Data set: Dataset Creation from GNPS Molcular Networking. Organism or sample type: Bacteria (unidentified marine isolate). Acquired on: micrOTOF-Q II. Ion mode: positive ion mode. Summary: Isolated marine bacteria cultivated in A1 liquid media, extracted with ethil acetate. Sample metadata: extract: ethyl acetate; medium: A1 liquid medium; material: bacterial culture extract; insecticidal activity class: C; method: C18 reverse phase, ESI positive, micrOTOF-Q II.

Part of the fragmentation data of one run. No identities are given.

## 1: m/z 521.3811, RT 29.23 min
major: [117.0885	133.0834	270.0686	285.2793	288.0852	300.0834	329.3093	404.1332]
moderate: [265.1637	330.1315]

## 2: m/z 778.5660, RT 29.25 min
major: [778.5610]
moderate: [291.2263	328.7499	335.2432	443.2567	569.4012	570.4027	761.5503	762.5350	763.5282]

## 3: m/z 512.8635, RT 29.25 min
major: [510.5228]
moderate: [103.0427	111.1133	133.0857	341.2985	343.2597	348.2852	373.1158	377.2584	510.3179]

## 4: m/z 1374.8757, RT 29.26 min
major: [499.3596	696.4514	697.4500	701.4080]
moderate: [127.0344	267.2670	411.3174	481.3511	500.3631	698.4498]

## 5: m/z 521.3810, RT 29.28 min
major: [117.0903	133.0840	270.0760	285.2807	288.0850	309.1881	329.2991	353.2160	441.2663	503.3028]

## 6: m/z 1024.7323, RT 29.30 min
major: [1024.7313]
moderate: [133.0834]
minor: [135.1071	357.1286	551.4625	611.5334	713.3820	820.9021	1007.7026	1008.7028]

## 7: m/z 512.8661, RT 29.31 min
major: [510.5266]
moderate: [141.0886	283.2572	297.1490	311.2896	327.1967	341.3058	353.2163	406.2532	495.3997]

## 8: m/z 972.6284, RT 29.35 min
major: [103.0660	127.0694	163.0718	267.1220	291.2293	292.2222	368.1606	701.3978	959.4649	972.6141]

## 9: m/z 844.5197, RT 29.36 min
major: [133.0928	485.3809	486.3866	534.3537]
moderate: [297.0857	323.3287	364.8082	486.5383	487.3853	528.4146]

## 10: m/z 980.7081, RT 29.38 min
major: [980.7017]
moderate: [133.0845	355.0639	964.6693]
minor: [117.0885	299.0538	300.0695	359.0367	561.3052	965.6939]

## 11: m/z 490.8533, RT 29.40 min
major: [101.0663	102.1242	130.0426	357.1506	425.3478	443.3684	453.3470	455.3295	473.3375	489.3430]

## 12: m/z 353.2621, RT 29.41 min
major: [108.0418	109.0471	353.2656]
moderate: [106.0705	110.0390	126.0495	321.3077	324.1855	351.2714]
minor: [96.0459]
